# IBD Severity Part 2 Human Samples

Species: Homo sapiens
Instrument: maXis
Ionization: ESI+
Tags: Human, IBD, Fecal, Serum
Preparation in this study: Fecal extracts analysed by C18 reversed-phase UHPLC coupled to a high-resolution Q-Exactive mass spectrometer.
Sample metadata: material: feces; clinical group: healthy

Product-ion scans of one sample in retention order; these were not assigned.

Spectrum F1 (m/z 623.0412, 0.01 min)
strong (>30%): 477.989 540.006 558.016
medium (5-30%): 289.943 331.954 351.960 393.971 413.977 415.975 455.989 457.982 475.994 541.009

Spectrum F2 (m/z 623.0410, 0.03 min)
strong (>30%): 477.989 540.006 558.015 623.032
medium (5-30%): 331.952 351.965 393.971 413.976 415.971 455.987 475.994 541.009
weak (<5%): 289.942 478.984

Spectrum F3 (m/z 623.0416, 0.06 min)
strong (>30%): 477.989 540.006 558.017
medium (5-30%): 291.940 331.954 351.960 393.972 413.978 415.973 455.986 475.993 541.006
weak (<5%): 125.992 289.944 333.949 457.990

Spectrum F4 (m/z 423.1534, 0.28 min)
strong (>30%): 423.148
medium (5-30%): 114.066 363.124 364.132

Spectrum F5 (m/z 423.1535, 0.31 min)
strong (>30%): 423.148
medium (5-30%): 363.124 405.141
weak (<5%): 84.080

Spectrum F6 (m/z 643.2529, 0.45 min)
strong (>30%): 330.112 331.116 423.141 625.223

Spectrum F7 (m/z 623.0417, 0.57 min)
strong (>30%): 477.990 540.006
medium (5-30%): 143.069 331.955 351.961 393.971 413.976 415.971 455.987 457.984 475.995 541.006 558.017
weak (<5%): 333.949

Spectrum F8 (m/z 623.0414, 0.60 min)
strong (>30%): 477.991 540.006
medium (5-30%): 143.070 289.943 331.952 351.961 393.969 413.979 415.973 455.988 457.982 475.995 541.012 558.015
weak (<5%): 478.991

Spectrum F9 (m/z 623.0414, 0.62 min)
strong (>30%): 477.991 540.005 623.033
medium (5-30%): 143.070 331.953 351.959 393.969 413.976 415.972 455.986 457.983 475.993 541.010 558.017
weak (<5%): 289.941 333.947 353.956 395.969

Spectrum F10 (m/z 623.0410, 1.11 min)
strong (>30%): 477.987 540.006 558.016 623.032
medium (5-30%): 289.943 331.953 351.960 393.973 413.976 415.971 455.988 457.985 475.997 541.012
weak (<5%): 290.930 353.957 395.967

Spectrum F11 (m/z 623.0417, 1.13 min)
strong (>30%): 477.989 540.006
medium (5-30%): 331.955 351.961 393.971 413.979 415.972 455.986 475.995 541.006 558.015
weak (<5%): 125.992 416.964 457.978 478.987

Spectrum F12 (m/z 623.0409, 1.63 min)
strong (>30%): 477.989 540.006 623.032
medium (5-30%): 331.951 351.960 393.969 413.976 415.974 455.985 457.985 475.992 541.009 558.018
weak (<5%): 125.992 289.943 291.941 353.954 373.966 478.991 559.017

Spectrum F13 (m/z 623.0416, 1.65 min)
strong (>30%): 477.988 540.006 623.033
medium (5-30%): 289.944 331.953 351.961 393.971 413.978 415.971 455.987 475.994 541.010 558.018
weak (<5%): 291.939 373.962 395.963 457.984

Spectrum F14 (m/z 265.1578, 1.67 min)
strong (>30%): 103.053 120.080
medium (5-30%): 84.080 93.070 121.082 194.917 218.936

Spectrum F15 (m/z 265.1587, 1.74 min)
strong (>30%): 103.054 120.080
medium (5-30%): 91.052 93.066 121.085
weak (<5%): 56.965 77.037 79.053 102.969

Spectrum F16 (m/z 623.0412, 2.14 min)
strong (>30%): 477.989 540.006 623.033
medium (5-30%): 331.953 393.970 413.977 415.971 455.988 475.995 541.006 558.017
weak (<5%): 125.990 289.943 354.936 457.990 559.019

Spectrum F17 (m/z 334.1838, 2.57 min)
strong (>30%): 70.065 84.081 86.096 110.071 120.081
medium (5-30%): 72.080 84.044 91.054 95.052 103.052 107.052 112.087 129.102 130.065 136.074 138.090 146.095 157.133 161.112 173.127 192.100 245.096

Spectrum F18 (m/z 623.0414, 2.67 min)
strong (>30%): 540.006 623.033
medium (5-30%): 393.971 413.975 415.969 455.988 475.995 477.988 541.005 558.019
weak (<5%): 331.953 351.957 457.987

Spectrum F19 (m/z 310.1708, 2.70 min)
strong (>30%): 119.048 147.044 175.038 207.064 251.092
medium (5-30%): 70.064 84.081 91.054 103.053 120.082 135.044 136.038 148.047 164.046 167.068 179.075 191.030 252.094
weak (<5%): 146.039 193.018 235.065 262.188

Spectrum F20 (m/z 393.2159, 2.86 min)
strong (>30%): 393.211
medium (5-30%): 70.066 86.095 110.071 136.074 137.072 166.082 192.081 220.028
weak (<5%): 84.081 112.077 125.066 130.061 150.894 155.117 173.078 181.065 183.111 187.113 192.933 229.926 353.965

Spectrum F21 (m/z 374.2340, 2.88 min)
strong (>30%): 86.097 215.138
medium (5-30%): 70.064 84.043 87.101 102.054 110.069 121.024 129.065 132.107 133.069 136.920 137.059 152.108 169.135 170.116 196.143 197.129 198.130 211.069 216.142 257.139

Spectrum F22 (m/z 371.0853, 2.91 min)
strong (>30%): 187.007 205.017 223.027 241.038
medium (5-30%): 86.096 91.056 110.063 120.079 125.062 133.066 196.146 197.131 206.022 207.019 224.034 259.048 275.119
weak (<5%): 84.044 116.070 170.118 242.038 266.033

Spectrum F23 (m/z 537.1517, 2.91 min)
strong (>30%): 205.017 223.029 241.037
medium (5-30%): 120.081 199.181 206.020 242.042 259.049 371.083 372.082 389.092
weak (<5%): 102.053 155.081 167.069 187.009 191.072 224.027 279.137 314.108 341.147 373.090 381.050

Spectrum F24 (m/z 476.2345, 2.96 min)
strong (>30%): 221.079
medium (5-30%): 72.084 86.096 165.100 173.130 177.052 222.087 225.074 323.135 326.144
weak (<5%): 70.066 110.066 120.079 217.039 224.031 241.041 303.110 332.931

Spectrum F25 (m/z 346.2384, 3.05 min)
strong (>30%): 86.096 187.143
medium (5-30%): 84.045 84.078 101.069 124.111 125.081 137.074 142.123 159.064 164.109 267.123
weak (<5%): 160.996 227.179

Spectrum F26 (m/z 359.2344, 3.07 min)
strong (>30%): 86.096 141.103 155.119
medium (5-30%): 110.024 110.071 112.111 116.071 120.082 124.073 132.100 136.075 137.062 138.090 142.108 149.077 156.104 166.085 183.108 195.115 200.138 201.126 202.127

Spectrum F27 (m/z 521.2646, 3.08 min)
strong (>30%): 521.257
medium (5-30%): 86.096
weak (<5%): 70.064 102.050 110.071 120.077 122.070 129.068 131.095 136.076 173.127 189.068 205.097 396.143

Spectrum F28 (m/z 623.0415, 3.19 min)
strong (>30%): 477.991 540.006
medium (5-30%): 289.945 331.953 393.975 413.978 415.973 455.985 457.985 475.995 541.007 558.016
weak (<5%): 351.957 559.020

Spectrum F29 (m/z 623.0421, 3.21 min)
strong (>30%): 477.990 540.007 558.016
medium (5-30%): 331.955 351.957 353.953 393.972 413.977 415.972 455.989 457.986 475.993 541.008
weak (<5%): 290.929 478.981

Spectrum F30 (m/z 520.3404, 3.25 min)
strong (>30%): 518.350
medium (5-30%): 70.066 86.097 89.056 103.043 110.070 116.073 120.079 123.043 129.100 133.085 136.076 163.042 201.125 205.098 210.091 223.140 229.158 302.115 302.155 330.063 342.113

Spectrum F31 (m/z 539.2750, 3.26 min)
strong (>30%): 86.096 120.079 136.072 151.039 181.021 199.184 213.121 218.123 243.130 246.130 261.123 263.100 278.971 282.115 300.028 349.312 358.076 371.077 445.947 460.694 481.266 509.259

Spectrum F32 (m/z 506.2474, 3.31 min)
strong (>30%): 251.092
medium (5-30%): 86.097 118.068 120.079 130.062 136.076 175.038 187.089 187.144 213.103 227.115 231.112 243.132 249.126 252.092 253.090 326.914 351.159 390.171 504.207
weak (<5%): 129.100 203.105

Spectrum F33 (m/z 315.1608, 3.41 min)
strong (>30%): 121.066 161.066 180.106 196.091 207.055 208.012 252.196 271.133 277.085 293.141 295.097 299.089
medium (5-30%): 152.070 277.030 291.194

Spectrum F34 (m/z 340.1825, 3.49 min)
strong (>30%): 136.075 164.071 165.075 182.083 337.670
medium (5-30%): 84.080 101.987 105.070 120.079 124.079 181.055 181.106 183.089 281.346 293.684 338.233

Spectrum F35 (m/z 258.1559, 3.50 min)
strong (>30%): 134.083 164.094
medium (5-30%): 70.062 81.069 84.080 110.063 128.081 141.091 166.089 173.102 180.101 222.941 254.954
weak (<5%): 187.121 229.035

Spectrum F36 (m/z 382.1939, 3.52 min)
strong (>30%): 382.188
medium (5-30%): 120.081 127.040 147.114 180.104 303.170
weak (<5%): 128.066 143.114 199.092 206.928 256.087 285.136 304.169 324.059 379.681

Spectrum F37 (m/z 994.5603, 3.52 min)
strong (>30%): 768.379 769.379 994.546
medium (5-30%): 671.323 770.372
weak (<5%): 696.181 734.403 771.383 863.456 881.449

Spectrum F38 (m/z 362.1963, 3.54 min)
strong (>30%): 362.192
medium (5-30%): 133.064 180.100 359.685 360.182
weak (<5%): 86.097 89.057 124.081 133.093 183.078 205.971 222.079 238.107 243.092 247.107 272.114 278.100 328.149

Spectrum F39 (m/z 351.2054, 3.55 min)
strong (>30%): 84.080 89.059 133.062 133.085
medium (5-30%): 110.070 123.045 124.077 131.072 146.059 151.042 156.077 175.119 177.113 180.100 193.046 221.140 286.164 304.201 330.152 335.147 349.184

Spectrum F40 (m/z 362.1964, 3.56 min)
strong (>30%): 362.193
medium (5-30%): 70.065 86.096 111.042 124.077 133.082 138.064 166.084 177.113 180.108 187.142 206.118 210.129 211.125 260.132 300.160 346.193 359.685

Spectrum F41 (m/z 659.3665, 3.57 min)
strong (>30%): 229.155
medium (5-30%): 129.104 175.075 228.098 229.123 230.159 246.112 305.146 315.132 333.142 334.143 376.222 429.266 491.167 493.288 493.790 494.294 532.249 537.309 618.275 651.346 657.256

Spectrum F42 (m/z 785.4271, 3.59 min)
strong (>30%): 84.081 231.170 467.325 551.085 717.163

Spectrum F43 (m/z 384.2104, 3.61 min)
strong (>30%): 89.059 133.064 133.084 259.130 381.702 382.194
medium (5-30%): 84.081 120.080 170.052 177.112 180.105 222.140 230.142 242.118 251.079 258.128 260.132 310.067 322.126 361.189 371.177 382.691

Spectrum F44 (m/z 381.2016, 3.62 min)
strong (>30%): 70.064 89.059 133.084 139.040 144.076 180.100 218.096 233.072 238.089 240.113 258.140 277.098 293.154 310.190 338.180 343.169 359.182 359.690 360.180

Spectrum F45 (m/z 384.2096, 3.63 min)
strong (>30%): 384.205
medium (5-30%): 70.064 84.081 86.097 116.070 120.077 210.091 259.130 260.123 338.184 381.694
weak (<5%): 89.060 133.065 133.088 177.112 197.126 232.111 248.044 301.060 311.130 381.191 382.205

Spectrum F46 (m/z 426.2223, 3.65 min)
strong (>30%): 72.080 86.097 102.058 180.103 238.143 266.061 289.174 311.092 335.139 339.107 343.152 347.205 369.189 375.037 377.183 386.144 423.709 424.256

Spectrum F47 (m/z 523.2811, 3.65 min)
strong (>30%): 523.273
medium (5-30%): 111.044 166.088 180.100 303.175 400.186 503.192 520.260 521.271
weak (<5%): 101.046 184.071 215.147 218.058 334.783 340.255 377.153 485.142 500.213 503.356 515.152 521.327

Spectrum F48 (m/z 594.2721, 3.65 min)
strong (>30%): 292.097
medium (5-30%): 102.053 120.081 180.102 215.136 229.147 274.087 290.081 293.095 294.092 303.173 311.117 343.165 344.171 451.224 467.150 468.252
weak (<5%): 83.060 423.204 435.185 492.236 514.151

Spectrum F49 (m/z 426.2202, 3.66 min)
strong (>30%): 180.101 426.214
medium (5-30%): 86.097 123.045 126.091 181.106 305.183 311.089 423.207 423.711
weak (<5%): 124.077 136.076 182.095 187.083 258.105 295.051 301.154 325.212 331.221 336.043 341.098 366.101

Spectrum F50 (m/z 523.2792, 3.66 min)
strong (>30%): 227.173 295.163 523.272
medium (5-30%): 86.098 116.070 133.085 159.087 180.100 199.179 200.136 228.177 277.116 292.084 303.169 304.173 324.170 340.251 370.173 389.188 400.170 520.251 521.265

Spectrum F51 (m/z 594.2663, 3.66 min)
strong (>30%): 292.096
medium (5-30%): 180.101 214.065 274.084 293.099 294.098 343.166 344.174
weak (<5%): 126.089 215.138 243.080 258.115 265.154 275.087 295.099 303.172 334.138 383.106 396.245 444.885 511.187 591.318

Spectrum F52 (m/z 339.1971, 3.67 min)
strong (>30%): 136.075 164.070
medium (5-30%): 84.079 91.054 108.083 122.064 124.040 124.075 131.048 133.062 146.062 160.114 165.046 180.102 182.081 188.068 194.099 250.110 257.126
weak (<5%): 126.090

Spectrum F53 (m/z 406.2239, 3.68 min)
strong (>30%): 89.060 146.095 151.040 206.115 272.098 279.132 403.205 403.708 404.210
medium (5-30%): 84.076 120.079 124.076 133.087 136.074 166.085 168.103 180.100 221.139 261.122 270.030 274.103 404.716

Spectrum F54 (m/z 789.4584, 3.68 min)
strong (>30%): 134.087 303.165 445.160 500.119 622.033 635.553 644.017 685.675 710.745

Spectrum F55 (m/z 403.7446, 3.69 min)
strong (>30%): 151.036 271.095 279.137
medium (5-30%): 127.036 128.106 133.064 134.068 152.115 177.110 188.102 206.117 227.109 247.062 264.081 272.099 280.138 289.108 290.111 292.097 325.148 381.198 384.255

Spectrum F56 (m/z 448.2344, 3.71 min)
strong (>30%): 448.229
medium (5-30%): 86.097 124.076 180.102 215.140 291.182 308.117 445.221 445.723
weak (<5%): 120.079 199.182 288.147 297.013 341.231 373.138 413.108

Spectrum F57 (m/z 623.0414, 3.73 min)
strong (>30%): 540.006 623.032
medium (5-30%): 331.953 351.959 393.971 413.975 415.969 455.987 475.993 477.987 541.007 558.015
weak (<5%): 269.934 457.985 478.990

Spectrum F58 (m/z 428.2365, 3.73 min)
strong (>30%): 89.059 133.085 180.102 199.179 301.118 425.220 425.722 426.223 426.717
medium (5-30%): 86.096 120.083 138.090 233.066 253.101 300.130 305.134 320.809 338.921 401.192

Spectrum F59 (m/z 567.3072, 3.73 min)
strong (>30%): 564.287 565.792
medium (5-30%): 86.096 104.056 129.105 133.085 166.088 177.086 247.114 262.090 303.164 305.162 349.187 411.196 426.098 445.806 472.541 538.119 564.793 565.213 565.290 565.606

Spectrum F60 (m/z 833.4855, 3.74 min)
strong (>30%): 133.086 245.184 315.094 541.178 710.314

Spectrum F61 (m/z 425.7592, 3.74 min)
strong (>30%): 116.070 124.076 156.079 166.085 180.100 181.104 274.745 301.139 343.169 389.195 406.169

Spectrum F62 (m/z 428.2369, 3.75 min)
strong (>30%): 70.065 116.070 120.084 126.091 130.049 162.039 166.086 177.056 180.103 194.154 250.944 260.097 262.134 270.092 303.131 305.118 329.215 354.078 362.821 391.202 425.214 425.723

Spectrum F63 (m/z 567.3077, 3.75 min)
strong (>30%): 89.059 126.090 133.085 243.117 303.167 304.175 305.157 349.185 564.288 564.786 565.283
medium (5-30%): 177.114 180.102 229.151 262.085 397.105 404.154 413.188 521.161 531.295 565.182 565.790
